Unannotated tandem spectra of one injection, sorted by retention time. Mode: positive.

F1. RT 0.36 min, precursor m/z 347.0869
intense, above 20% of base peak: m/z 251.043 222.042
moderate, 5-20%: m/z 297.033 194.049 195.056
faint, below 5%: m/z 315.042 223.049 212.058 166.055 329.058

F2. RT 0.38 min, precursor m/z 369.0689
intense, above 20% of base peak: m/z 369.072 209.881 154.881 207.882 171.907 286.971 262.885 156.875 112.895 173.902

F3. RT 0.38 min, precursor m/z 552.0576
intense, above 20% of base peak: m/z 112.896 219.026 498.595 469.941 256.852 252.857 294.871 114.897 443.726 293.871

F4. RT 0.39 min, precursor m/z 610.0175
intense, above 20% of base peak: m/z 268.830 292.877 112.895 294.876 136.940 300.949 610.020 398.929 311.815 316.921

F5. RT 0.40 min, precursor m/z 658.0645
intense, above 20% of base peak: m/z 292.874 316.926 294.872 136.941 234.919 218.942 308.854 112.896 609.283 496.889

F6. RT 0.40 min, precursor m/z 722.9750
intense, above 20% of base peak: m/z 292.872 526.737 294.872 466.779 542.713 234.914 112.896 346.930 624.698 136.942

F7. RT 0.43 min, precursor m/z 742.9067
intense, above 20% of base peak: m/z 742.915 562.932 300.948 480.922 464.949 316.919 218.943 292.874 398.925 578.902

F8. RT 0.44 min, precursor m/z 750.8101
intense, above 20% of base peak: m/z 750.806 292.876 570.828 554.853 472.859 652.823 316.918
moderate, 5-20%: m/z 652.848 112.894 308.851

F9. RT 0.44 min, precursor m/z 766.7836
intense, above 20% of base peak: m/z 766.787 570.835 292.872 488.828 586.805 472.855 668.804 316.920
moderate, 5-20%: m/z 332.896 308.851

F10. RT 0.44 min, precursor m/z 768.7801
intense, above 20% of base peak: m/z 768.782 670.815 474.854 572.825 294.875 490.827 292.874 472.839 488.829 316.921

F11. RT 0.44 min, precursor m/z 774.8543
intense, above 20% of base peak: m/z 774.858 316.920 496.897 594.877 578.898 676.877 300.947 480.926 414.900 218.943

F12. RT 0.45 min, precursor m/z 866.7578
intense, above 20% of base peak: m/z 866.755 572.832 588.804 686.778 294.872 316.921 490.832 332.894 668.821 512.874

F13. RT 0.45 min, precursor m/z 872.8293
intense, above 20% of base peak: m/z 872.828 496.899 594.872 316.920 774.863 578.899 512.876
moderate, 5-20%: m/z 692.848 398.919 480.923

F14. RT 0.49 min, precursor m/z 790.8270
intense, above 20% of base peak: m/z 790.832 512.876 610.842 414.902 316.917 610.870 594.878 741.441 594.903 218.947

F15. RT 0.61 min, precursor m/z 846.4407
intense, above 20% of base peak: m/z 415.209 432.236
moderate, 5-20%: m/z 846.438 119.086 281.138
faint, below 5%: m/z 135.080

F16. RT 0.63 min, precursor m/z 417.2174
intense, above 20% of base peak: m/z 417.217 119.086 120.089
moderate, 5-20%: m/z 121.093
faint, below 5%: m/z 135.080 136.084 134.067 282.144 91.056 108.090

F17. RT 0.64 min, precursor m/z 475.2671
intense, above 20% of base peak: m/z 475.267
moderate, 5-20%: m/z 59.063
faint, below 5%: m/z 60.066 440.329 119.086 135.089

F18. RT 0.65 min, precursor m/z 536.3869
intense, above 20% of base peak: m/z 454.168
moderate, 5-20%: m/z 536.387 453.166 518.314 519.197
faint, below 5%: m/z 527.874 119.088 438.178 438.200 453.184

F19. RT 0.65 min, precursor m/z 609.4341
intense, above 20% of base peak: m/z 195.035
moderate, 5-20%: m/z 116.968 609.438

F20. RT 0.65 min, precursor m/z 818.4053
intense, above 20% of base peak: m/z 415.211 432.237 387.179 818.408
moderate, 5-20%: m/z 404.207 119.085 281.137
faint, below 5%: m/z 135.081

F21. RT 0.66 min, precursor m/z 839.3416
intense, above 20% of base peak: m/z 453.166 425.134
moderate, 5-20%: m/z 839.338

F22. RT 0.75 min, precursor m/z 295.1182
intense, above 20% of base peak: m/z 133.064 295.121 277.215 195.040
moderate, 5-20%: m/z 105.074 155.069 116.963 123.081 91.051
faint, below 5%: m/z 151.077

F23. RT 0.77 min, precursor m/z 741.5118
intense, above 20% of base peak: m/z 741.508
moderate, 5-20%: m/z 453.158 733.017 455.159
faint, below 5%: m/z 327.250 327.226 133.080 89.065

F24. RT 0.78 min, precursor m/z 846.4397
intense, above 20% of base peak: m/z 415.211 432.237
moderate, 5-20%: m/z 846.440 119.086 281.138
faint, below 5%: m/z 135.081

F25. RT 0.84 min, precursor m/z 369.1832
intense, above 20% of base peak: m/z 313.120 369.186
moderate, 5-20%: m/z 257.057 83.051 175.013 227.043
faint, below 5%: m/z 55.056

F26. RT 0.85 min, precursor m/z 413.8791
intense, above 20% of base peak: m/z 119.086 397.194 397.214 313.119 135.082 263.134 133.062 369.179
moderate, 5-20%: m/z 263.119 261.117

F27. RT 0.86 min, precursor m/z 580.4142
intense, above 20% of base peak: m/z 580.415
moderate, 5-20%: m/z 571.903
faint, below 5%: m/z 159.138 195.034 133.084 89.061 205.136 191.128 59.051 203.161

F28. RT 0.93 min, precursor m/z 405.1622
intense, above 20% of base peak: m/z 405.159 349.092 388.190 349.111 293.031 175.016
moderate, 5-20%: m/z 332.131 332.154 119.027 106.079

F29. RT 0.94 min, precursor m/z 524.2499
intense, above 20% of base peak: m/z 451.163
moderate, 5-20%: m/z 395.100 524.254 331.132 433.154 387.190 507.227 377.090
faint, below 5%: m/z 450.150 339.037

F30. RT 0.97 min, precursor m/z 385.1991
intense, above 20% of base peak: m/z 133.065 251.126
moderate, 5-20%: m/z 385.197
faint, below 5%: m/z 105.072 151.076 367.325 171.118 325.167 119.085 368.286

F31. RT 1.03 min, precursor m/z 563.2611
intense, above 20% of base peak: m/z 563.267 195.036
moderate, 5-20%: m/z 59.062 459.168 507.210
faint, below 5%: m/z 133.089

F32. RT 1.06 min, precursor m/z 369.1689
intense, above 20% of base peak: m/z 278.086 352.162 173.097 133.066 296.104 277.086 193.067 173.127 219.099 194.067

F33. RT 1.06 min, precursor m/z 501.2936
intense, above 20% of base peak: m/z 501.292
moderate, 5-20%: m/z 360.273 59.063
faint, below 5%: m/z 119.081 415.221

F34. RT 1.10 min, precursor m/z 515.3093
intense, above 20% of base peak: m/z 515.315
moderate, 5-20%: m/z 59.062 416.220
faint, below 5%: m/z 195.033 119.085 100.113 120.088 480.366

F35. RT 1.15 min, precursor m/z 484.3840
intense, above 20% of base peak: m/z 484.387 467.361 327.202
moderate, 5-20%: m/z 431.352 403.358 413.334 449.355 89.059 279.239 449.370

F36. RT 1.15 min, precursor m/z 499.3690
intense, above 20% of base peak: m/z 499.372 490.854
moderate, 5-20%: m/z 159.140 133.091
faint, below 5%: m/z 59.059 115.116 89.066 177.111 103.075

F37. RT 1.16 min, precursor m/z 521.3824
intense, above 20% of base peak: m/z 521.384 504.210 504.239 512.859
moderate, 5-20%: m/z 512.878 159.138 177.108 184.073 101.097 89.060

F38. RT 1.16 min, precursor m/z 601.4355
intense, above 20% of base peak: m/z 601.437
moderate, 5-20%: m/z 592.936 285.716
faint, below 5%: m/z 203.162 89.062 205.145 59.052 592.909 147.103 177.115

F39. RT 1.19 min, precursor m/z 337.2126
intense, above 20% of base peak: m/z 59.062 337.210
moderate, 5-20%: m/z 59.076 133.067 279.100
faint, below 5%: m/z 59.084

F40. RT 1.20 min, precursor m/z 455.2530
intense, above 20% of base peak: m/z 455.256 59.063
moderate, 5-20%: m/z 446.833

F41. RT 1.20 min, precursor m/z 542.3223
intense, above 20% of base peak: m/z 542.320
moderate, 5-20%: m/z 184.073 525.167 525.185 525.401 483.233
faint, below 5%: m/z 247.218 525.213 104.109 525.386

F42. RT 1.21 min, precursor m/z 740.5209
intense, above 20% of base peak: m/z 740.527
moderate, 5-20%: m/z 732.014
faint, below 5%: m/z 327.079 159.137 89.061 327.068 263.129

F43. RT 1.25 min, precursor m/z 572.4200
intense, above 20% of base peak: m/z 572.419
moderate, 5-20%: m/z 563.898 263.709
faint, below 5%: m/z 497.317 467.324 274.273 59.051 159.137 195.036 519.390

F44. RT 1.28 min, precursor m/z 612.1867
intense, above 20% of base peak: m/z 595.158 612.183 539.097
moderate, 5-20%: m/z 279.116 223.052 335.178 271.204
faint, below 5%: m/z 483.032 593.249 215.141

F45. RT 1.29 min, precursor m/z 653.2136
intense, above 20% of base peak: m/z 653.209
moderate, 5-20%: m/z 644.460 59.063
faint, below 5%: m/z 636.266 184.080 147.099 203.162 217.182 89.061 572.453

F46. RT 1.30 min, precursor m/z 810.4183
intense, above 20% of base peak: m/z 397.199 616.173
moderate, 5-20%: m/z 263.129 793.537
faint, below 5%: m/z 414.228 810.427 793.510 291.226 89.059

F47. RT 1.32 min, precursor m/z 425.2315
intense, above 20% of base peak: m/z 133.064 291.159 425.231 85.028 141.095
moderate, 5-20%: m/z 249.110 99.046 177.127 135.079 119.087

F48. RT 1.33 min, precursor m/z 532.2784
intense, above 20% of base peak: m/z 532.278
moderate, 5-20%: m/z 473.204 515.364 452.399 104.103
faint, below 5%: m/z 219.130 262.179 233.190

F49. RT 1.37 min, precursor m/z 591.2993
intense, above 20% of base peak: m/z 532.252 195.036 574.232 574.395 393.084 449.162 531.242
moderate, 5-20%: m/z 531.310 494.427 368.056

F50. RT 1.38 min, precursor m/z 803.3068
intense, above 20% of base peak: m/z 803.311
moderate, 5-20%: m/z 433.119 542.318 520.337
faint, below 5%: m/z 544.335 597.170 417.087 543.339 521.336 451.122

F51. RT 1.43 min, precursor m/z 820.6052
intense, above 20% of base peak: m/z 820.596 542.320
moderate, 5-20%: m/z 635.384
faint, below 5%: m/z 133.085 803.312 177.111 483.241 803.570 817.977 433.123

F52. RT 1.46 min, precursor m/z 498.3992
intense, above 20% of base peak: m/z 498.401 327.202 184.073 481.372
moderate, 5-20%: m/z 185.075 186.077 133.086 372.963 177.112
faint, below 5%: m/z 89.061

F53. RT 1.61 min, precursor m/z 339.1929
intense, above 20% of base peak: m/z 189.128 133.066
moderate, 5-20%: m/z 339.191 158.999 159.039 98.974
faint, below 5%: m/z 105.069 177.004 219.015 196.047

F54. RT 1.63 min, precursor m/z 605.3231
intense, above 20% of base peak: m/z 547.361 605.322
moderate, 5-20%: m/z 546.351 184.076 546.369
faint, below 5%: m/z 59.064 217.018 411.048 588.438 104.108

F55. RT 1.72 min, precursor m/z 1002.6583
intense, above 20% of base peak: m/z 1002.653
moderate, 5-20%: m/z 991.660 496.343 518.322
faint, below 5%: m/z 534.287 991.708 755.003 478.332 998.190 510.350

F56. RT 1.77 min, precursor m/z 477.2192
intense, above 20% of base peak: m/z 435.169 477.216 229.002 183.042
moderate, 5-20%: m/z 379.106 165.031 117.011 417.159
faint, below 5%: m/z 147.021 432.211

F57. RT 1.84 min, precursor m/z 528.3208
intense, above 20% of base peak: m/z 528.321 469.291
moderate, 5-20%: m/z 104.108 387.294
faint, below 5%: m/z 478.327 504.356 498.783 510.298 339.290 240.100

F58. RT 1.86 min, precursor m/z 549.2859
intense, above 20% of base peak: m/z 549.285
moderate, 5-20%: m/z 59.063
faint, below 5%: m/z 184.074 490.234 435.170 195.037 532.182 437.194 490.262 487.194

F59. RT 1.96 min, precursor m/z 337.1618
intense, above 20% of base peak: m/z 151.098 319.194 320.289 152.099 89.061 170.995 279.091 185.011 139.005 179.038

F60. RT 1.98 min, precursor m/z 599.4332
intense, above 20% of base peak: m/z 319.194 599.433 337.204
faint, below 5%: m/z 526.289

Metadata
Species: Homo sapiens
Method: positive mode
Treatment: before aromatase inhibitor therapy
Time: baseline
Clinical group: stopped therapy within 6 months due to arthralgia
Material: serum
Dataset: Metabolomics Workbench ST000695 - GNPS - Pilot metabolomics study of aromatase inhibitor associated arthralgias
